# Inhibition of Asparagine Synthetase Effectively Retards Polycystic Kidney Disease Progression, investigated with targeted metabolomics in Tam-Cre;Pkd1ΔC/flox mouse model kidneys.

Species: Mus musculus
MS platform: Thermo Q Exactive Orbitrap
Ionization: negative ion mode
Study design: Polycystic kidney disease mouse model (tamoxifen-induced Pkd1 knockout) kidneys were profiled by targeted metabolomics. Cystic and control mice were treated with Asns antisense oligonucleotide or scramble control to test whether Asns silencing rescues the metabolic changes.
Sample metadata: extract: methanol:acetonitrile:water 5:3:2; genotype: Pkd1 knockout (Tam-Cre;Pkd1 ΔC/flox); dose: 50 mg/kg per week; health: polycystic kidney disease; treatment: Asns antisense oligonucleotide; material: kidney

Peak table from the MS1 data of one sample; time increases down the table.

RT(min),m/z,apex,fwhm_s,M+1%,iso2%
3.18,703.599,5.5e4,2,-,-
3.18,393.287,5.5e4,5,-,-
3.18,331.140,5.4e4,2,-,-
3.19,309.174,6.4e4,6,-,-
3.19,369.268,6.0e4,3,-,-
3.19,106.041,2.9e5,2,-,-
3.20,452.278,7.9e4,11,-,-
3.20,78.919,5.1e5,22,-,-
3.21,355.285,7.8e4,2,-,-
3.21,367.358,5.2e4,9,-,-
3.21,313.079,1.2e5,3,-,-
3.21,381.374,9.2e4,6,-,-
3.21,389.341,6.0e4,5,-,-
3.22,460.283,1.0e5,8,-,-
3.23,366.217,8.6e4,5,-,-
3.23,431.356,8.6e4,3,-,-
3.23,575.453,7.6e4,2,-,-
3.23,599.544,5.4e5,3,46,-
3.23,743.641,9.9e4,2,-,-
3.23,365.237,6.7e4,3,-,-
3.23,343.250,5.7e4,7,-,-
3.23,201.113,5.2e4,7,-,-
3.24,160.937,1.3e5,3,-,-
3.24,130.957,5.3e4,3,-,-
3.24,433.332,1.2e5,3,38,-
3.24,159.939,5.2e5,49,-,-
3.25,80.917,4.7e5,6,-,-
3.25,766.504,8.0e4,6,-,-
3.25,297.280,6.7e4,3,-,-
3.25,475.382,6.2e4,4,-,-
3.25,217.108,6.1e4,8,-,-
3.25,112.999,5.5e4,11,-,-
3.25,521.387,5.3e4,3,-,-
3.25,327.180,5.3e4,5,-,-
3.25,202.970,5.2e4,5,-,-
3.25,180.034,2.3e5,23,-,-
3.25,342.247,1.6e5,10,-,-
3.25,792.518,1.2e5,4,-,-
3.25,553.277,7.5e4,5,-,-
3.25,521.397,6.5e4,9,-,-
3.26,297.244,5.8e4,5,-,-
3.27,159.942,9.7e4,11,-,-
3.27,486.273,7.6e4,2,-,-
3.27,597.368,6.0e4,7,-,-
3.27,393.278,5.6e5,2,26,30
3.27,403.306,1.6e5,2,-,-
3.27,160.937,1.2e5,2,-,-
3.27,453.395,5.9e4,4,-,-
3.28,473.401,5.5e4,5,-,-
3.28,793.521,5.2e4,3,-,-
3.29,83.025,4.5e5,1,-,-
3.29,596.348,8.7e4,14,-,-
3.29,426.188,5.5e4,8,-,-
3.30,714.508,8.9e4,12,42,-
3.30,389.288,7.8e4,1,-,-
3.30,422.328,6.5e4,8,-,-
3.30,199.098,6.4e4,10,-,-
3.30,189.040,5.3e4,16,-,-
3.30,160.937,1.4e5,2,-,-
3.30,273.075,6.4e4,9,-,-
3.30,575.454,6.2e4,2,-,-
3.30,443.260,5.8e4,6,-,-
3.30,687.578,5.5e4,4,-,-
3.30,353.200,5.4e4,7,-,-
3.31,106.041,3.3e5,2,-,-
3.31,241.072,9.9e4,6,-,-
3.31,431.356,9.0e4,2,-,-
3.32,599.544,4.8e5,3,36,-
3.32,168.989,8.7e4,3,-,-
3.32,365.236,7.4e4,3,-,-
3.32,743.641,6.6e4,2,-,-
3.32,744.644,6.0e4,2,-,-
3.32,300.098,5.3e4,10,-,-
3.32,137.987,5.7e4,10,-,-
3.33,88.004,2.4e5,8,-,-
3.33,132.868,4.9e5,7,-,-
3.33,315.145,6.1e4,2,-,-
3.33,677.550,4.6e5,10,-,-
3.33,587.339,4.4e5,10,38,40
3.33,132.900,3.8e5,4,-,-
3.33,429.213,3.1e5,2,24,-
3.33,366.222,2.9e5,18,-,-
3.33,419.151,2.9e5,12,-,-
3.33,137.892,2.7e5,4,-,-
3.33,389.326,2.2e5,4,-,-
3.33,614.358,1.9e5,8,-,-
3.33,421.148,1.2e5,11,-,-
3.33,446.170,1.1e5,11,-,-
3.33,585.360,9.3e4,10,-,-
3.33,680.550,8.9e4,7,-,-
3.33,223.028,8.7e4,5,-,-
3.33,355.285,8.1e4,2,-,-
3.33,138.890,7.4e4,3,-,-
3.33,133.992,7.0e4,4,-,-
3.33,515.282,6.9e4,9,-,-
3.33,731.436,6.9e4,9,-,-
3.33,389.281,6.3e4,6,-,-
3.33,196.028,6.2e4,32,-,-
3.33,389.341,5.8e4,4,-,-
3.33,453.271,5.4e4,4,-,-
3.33,570.331,5.4e4,7,-,-
3.33,365.249,5.2e4,3,-,-
3.34,159.939,5.7e5,6,-,-
3.34,333.280,1.4e5,2,-,-
3.34,389.331,1.0e5,4,-,-
3.34,313.114,7.3e4,6,-,-
3.34,389.273,7.1e4,4,-,-
3.34,705.571,6.7e4,8,-,-
3.34,201.113,6.2e4,3,-,-
3.34,558.402,5.4e4,7,-,-
3.34,138.020,5.3e4,3,-,-
3.34,821.647,5.3e4,4,-,-
3.34,297.120,6.9e4,22,-,-
3.35,794.547,5.7e4,22,-,-
3.35,296.268,5.5e4,2,-,-
3.36,615.360,6.7e4,13,-,-
3.36,443.242,1.2e5,15,-,-
3.36,97.328,9.1e4,2,-,-
3.36,715.511,6.7e4,1,-,-
3.36,331.140,5.3e4,12,-,-
3.37,295.264,2.2e5,3,-,-
3.37,317.161,5.9e4,4,-,-
3.37,371.138,1.1e5,16,-,-
3.37,159.939,4.8e5,2,-,-
3.37,817.535,5.2e4,7,-,-
3.38,301.129,6.3e4,31,-,-
3.38,83.025,3.0e5,1,-,-
3.39,524.278,6.6e4,19,-,-
3.39,160.937,1.4e5,5,-,-
3.40,445.239,6.2e4,5,-,-
3.40,679.546,1.7e5,10,-,-
3.40,704.569,1.3e5,8,-,-
3.40,307.194,1.2e5,18,-,-
3.40,165.041,1.2e5,13,-,-
3.40,342.173,8.2e4,12,-,-
3.40,389.288,6.7e4,6,-,-
3.40,737.537,5.7e4,5,-,-
3.41,99.926,2.6e5,21,-,-
3.41,277.051,2.3e5,15,-,-
3.41,820.563,6.7e4,11,-,-
3.41,96.009,5.5e4,14,-,-
3.41,80.917,5.4e5,9,-,-
3.41,153.869,8.0e4,2,-,-
3.41,411.170,6.2e4,11,-,-
3.41,155.866,6.1e4,2,-,-
3.41,397.254,5.3e4,14,-,-
3.42,85.030,6.1e4,8,-,-
3.42,83.025,4.2e5,2,-,-
3.42,87.020,5.4e4,9,-,-
3.43,132.868,4.5e5,1,-,-
3.44,275.054,5.1e5,17,-,-
3.44,389.325,2.1e5,10,-,-
3.44,160.937,1.6e5,2,-,-
3.44,161.914,1.3e5,14,-,-
3.44,377.299,7.4e4,8,-,-
3.44,478.294,6.5e4,8,-,-
3.44,126.965,5.4e5,37,-,-
3.44,306.201,1.9e5,30,-,-
3.44,538.378,7.8e4,1,-,-
3.44,407.266,6.1e4,18,-,-
3.44,389.336,6.0e4,7,-,-
3.44,369.268,5.9e4,15,-,-
3.44,595.372,5.4e4,3,-,-
3.44,445.239,5.2e4,8,-,-
3.45,159.939,5.2e5,3,-,-
3.45,116.926,3.6e5,3,-,-
3.46,423.384,8.9e4,2,-,-
3.46,97.328,8.4e4,1,-,-
3.46,99.020,5.7e4,9,-,-
3.46,366.222,2.2e5,2,-,-
3.46,295.264,6.4e4,4,-,-
3.47,136.863,1.2e5,3,-,-
3.47,842.529,5.5e4,9,-,-
3.47,752.551,6.5e4,13,-,-
3.49,159.939,5.1e5,2,-,-
3.49,80.917,5.0e5,4,-,-
3.49,369.301,2.2e5,3,31,-
3.50,136.863,1.3e5,1,-,-
3.50,366.222,2.3e5,4,-,-
3.51,159.939,6.3e5,3,-,-
3.51,68.996,2.3e5,72,-,-
3.51,134.897,8.8e4,5,-,-
3.51,309.174,7.4e4,4,-,-
3.51,874.490,6.9e4,2,-,-
3.51,251.060,6.5e4,2,-,-
3.51,836.581,6.0e4,9,-,-
3.51,257.139,5.3e4,19,-,-
3.51,287.994,5.3e4,19,-,-
3.52,160.937,1.6e5,3,-,-
3.52,353.342,5.7e4,6,-,-
3.53,83.025,5.1e5,1,-,-
3.53,653.459,2.6e5,42,55,-
3.53,713.495,6.2e4,1,-,-
3.53,591.321,5.3e4,2,-,-
3.53,106.041,5.5e5,1,-,-
3.55,367.270,1.4e5,10,-,-
3.55,377.300,7.2e4,2,-,-
3.55,344.170,6.0e4,3,-,-
3.55,325.311,5.7e4,5,-,-
3.56,97.328,7.0e4,1,-,-
3.57,159.939,6.5e5,2,-,-
3.57,367.358,2.3e5,8,38,-
3.57,136.863,1.4e5,4,-,-
3.58,222.121,1.1e5,3,-,-
3.58,395.293,6.6e4,22,-,-
3.58,160.937,1.9e5,2,-,-
3.58,570.466,7.5e4,6,-,-
3.60,656.459,6.0e4,10,-,-
3.60,389.295,1.7e5,2,-,-
3.60,78.919,5.3e5,21,-,-
3.60,136.863,1.5e5,2,-,-
3.61,137.892,2.1e5,5,-,-
3.62,678.553,2.0e5,27,-,-
3.62,401.141,8.8e4,3,-,-
3.62,97.328,6.1e4,4,-,-
3.62,261.985,5.8e4,5,-,-
3.62,792.553,5.4e4,5,-,-
3.63,757.657,4.4e5,4,-,-
3.63,99.926,4.1e5,4,-,-
3.63,217.854,1.7e5,11,-,-
3.63,160.943,1.4e5,9,-,-
3.63,136.863,1.4e5,1,-,-
3.63,380.256,1.1e5,4,-,-
3.63,571.326,6.7e4,6,-,-
3.63,159.030,5.2e4,15,-,-
3.63,792.531,5.2e4,15,-,-
3.63,130.944,8.7e4,8,-,-
3.63,330.273,6.1e4,3,-,-
3.64,319.241,4.1e5,3,19,39
3.64,569.329,1.3e5,31,-,-
3.64,70.816,1.0e5,3,-,-
3.64,429.213,8.7e4,9,-,-
3.64,273.075,7.2e4,8,-,-
3.64,345.282,6.7e4,3,-,-
3.64,641.591,5.6e4,4,-,-
3.64,819.496,5.5e4,5,-,-
3.64,301.129,5.3e4,4,-,-
3.64,379.252,5.8e5,4,-,-
3.64,345.168,5.5e4,14,-,-
3.64,589.469,5.6e5,4,28,-
3.64,567.536,4.6e5,2,37,-
3.64,758.660,2.8e5,4,35,-
3.64,523.349,1.4e5,4,-,-
3.64,389.292,1.2e5,3,-,-
3.64,68.174,1.1e5,4,-,-
3.64,245.067,8.6e4,3,-,-
3.64,218.852,5.3e4,5,-,-
3.65,329.270,1.9e5,4,-,-
3.66,99.926,4.1e5,5,-,-
3.66,156.945,5.3e5,8,-,-
3.66,342.178,2.9e5,6,-,-
3.66,591.321,8.7e4,6,-,-
3.66,561.401,6.4e4,7,-,-
3.66,276.054,5.9e4,30,-,-
3.67,347.094,9.6e4,8,-,-
3.67,214.859,8.7e4,9,-,-
3.67,160.937,3.4e5,6,-,-
3.67,536.406,9.1e4,7,-,-
3.67,369.268,7.1e4,3,-,-
3.67,393.278,6.4e4,4,-,-
3.67,451.292,6.4e4,5,-,-
3.67,85.030,5.5e4,3,-,-
3.67,115.950,5.2e4,8,-,-
3.69,310.283,1.2e5,4,-,-
3.69,842.528,5.6e4,4,-,-
3.69,87.009,5.0e5,6,-,-
3.69,106.041,4.9e5,2,-,-
3.69,83.025,4.7e5,1,-,-
3.69,160.937,3.5e5,3,-,-
3.69,342.173,1.5e5,2,36,72
3.69,655.456,1.2e5,8,-,-
3.69,100.926,8.2e4,7,-,-
3.69,132.923,8.0e4,8,-,-
3.69,201.957,2.6e5,7,-,-
3.69,159.942,2.2e5,11,-,-
3.69,175.061,1.2e5,2,-,-
3.69,441.263,6.4e4,9,-,-
3.69,349.091,5.9e4,11,-,-
3.70,309.280,5.7e5,4,-,-
3.70,153.869,6.0e4,6,-,-
3.70,171.048,5.9e4,2,-,-
3.70,903.524,5.7e4,4,-,-
3.70,639.575,5.4e4,4,-,-
3.70,199.007,5.4e4,6,-,-
3.70,317.088,5.2e4,5,-,-
3.71,425.185,3.0e5,7,-,-
3.71,65.015,1.5e5,1,-,-
3.71,97.066,1.4e5,3,-,-
3.71,136.863,1.3e5,5,-,-
3.71,269.249,6.2e4,6,-,-
3.71,397.254,5.8e4,1,-,-
3.71,99.045,5.8e4,6,-,-
3.71,199.170,5.3e4,8,-,-
3.71,80.917,5.0e5,15,-,-
3.71,112.955,1.8e5,8,-,-
3.71,143.035,8.2e4,5,-,-
3.71,468.289,7.3e4,5,-,-
3.71,585.529,6.6e4,6,-,-
3.71,381.374,5.8e4,6,-,-
3.72,165.019,2.6e5,90,-,-
3.72,366.218,1.2e5,3,-,-
3.72,227.093,8.7e4,4,-,-
3.72,97.328,7.6e4,3,-,-
3.72,144.923,7.7e4,1,-,-
3.73,100.934,2.7e5,10,-,-
3.73,241.072,9.2e4,9,-,-
3.73,465.307,7.7e4,7,-,-
3.73,205.072,5.5e4,2,-,-
3.73,99.926,3.8e5,1,-,-
3.73,129.056,2.8e5,8,-,-
3.73,207.106,2.0e5,4,-,-
3.73,210.044,1.0e5,2,-,-
3.73,125.899,8.6e4,11,-,-
3.73,331.140,6.9e4,6,-,-
3.73,159.030,6.5e4,5,-,-
3.73,257.067,5.5e4,6,-,-
3.73,87.009,6.3e5,2,-,-
3.73,132.868,5.5e5,16,-,-
3.73,231.087,5.0e5,3,14,-
3.73,103.004,4.8e5,4,-,-
3.73,121.030,2.5e5,3,-,-
3.73,329.288,2.2e5,4,-,-
3.73,285.083,2.2e5,4,-,-
3.73,389.326,2.0e5,11,-,-
3.73,203.056,1.9e5,4,-,-
3.73,152.986,1.7e5,2,-,-
3.73,72.993,1.6e5,5,-,-
3.73,189.077,1.5e5,2,-,-
3.73,143.071,1.3e5,9,-,-
3.73,215.056,1.1e5,4,-,-
3.73,189.040,1.0e5,4,-,-
3.73,245.067,9.8e4,3,-,-
3.73,145.087,9.5e4,1,-,-
3.73,102.020,9.0e4,3,-,-
3.73,127.076,8.8e4,3,-,-
3.73,562.396,8.8e4,2,-,-
3.73,194.906,8.6e4,9,-,-
3.73,289.093,8.5e4,8,-,-
3.73,146.046,6.0e4,3,-,-
3.73,160.062,5.9e4,3,-,-
3.73,277.129,5.7e4,1,-,-
3.73,359.171,5.2e4,4,-,-
3.74,159.066,4.9e5,4,-,-
3.74,245.103,3.1e5,5,17,-
3.74,175.061,2.9e5,3,-,-
3.74,201.077,2.8e5,4,-,-
3.74,131.035,2.5e5,5,-,-
3.74,617.482,2.3e5,5,-,-
3.74,187.061,2.2e5,4,-,-
3.74,217.072,1.9e5,3,-,-
3.74,273.134,1.7e5,2,-,-
3.74,171.066,1.6e5,4,-,-
3.74,866.465,1.5e5,8,-,-
3.74,594.376,1.4e5,4,-,-
3.74,229.072,1.4e5,4,-,-
3.74,287.114,1.3e5,3,-,-
3.74,133.051,1.3e5,2,-,-
3.74,203.092,1.3e5,2,-,-
3.74,874.491,1.3e5,2,53,-
3.74,261.098,1.3e5,2,-,-
3.74,259.082,1.3e5,4,-,-
3.74,213.077,1.2e5,4,-,-
3.74,528.273,1.2e5,2,-,-
3.74,232.069,1.1e5,1,-,-
3.74,307.194,1.1e5,5,-,-
3.74,346.993,1.1e5,2,-,-
3.74,241.108,1.1e5,2,-,-
3.74,219.088,1.1e5,3,-,-
3.74,247.082,1.1e5,2,-,-
3.74,243.087,1.0e5,4,-,-
3.74,712.492,9.5e4,3,-,-
3.74,199.098,9.4e4,2,-,-
3.74,301.129,9.4e4,4,-,-
3.74,271.119,9.3e4,4,-,-
3.74,201.040,9.2e4,4,-,-
3.74,97.328,8.8e4,2,-,-
3.74,287.150,8.7e4,4,-,-
3.74,169.051,8.6e4,3,-,-
3.74,317.124,8.2e4,4,-,-
3.74,247.119,8.0e4,2,-,-
3.74,245.139,7.4e4,3,-,-
3.74,329.161,7.4e4,4,-,-
3.74,145.014,7.4e4,2,-,-
3.74,275.114,7.3e4,5,-,-
3.74,760.514,7.1e4,1,-,-
3.74,303.109,7.1e4,6,-,-
3.74,123.984,7.1e4,2,-,-
3.74,200.986,7.0e4,1,-,-
3.74,561.437,6.9e4,6,-,-
3.74,303.145,6.3e4,5,-,-
3.74,313.079,6.0e4,8,-,-
3.74,181.014,5.9e4,5,-,-
3.74,299.114,5.9e4,2,-,-
3.74,329.124,5.9e4,3,-,-
3.74,407.266,5.8e4,4,-,-
3.74,216.063,5.6e4,2,-,-
3.74,255.196,5.3e4,2,-,-
3.74,285.134,5.3e4,5,-,-
3.74,128.035,5.5e5,1,-,-
3.74,273.098,2.3e5,4,-,-
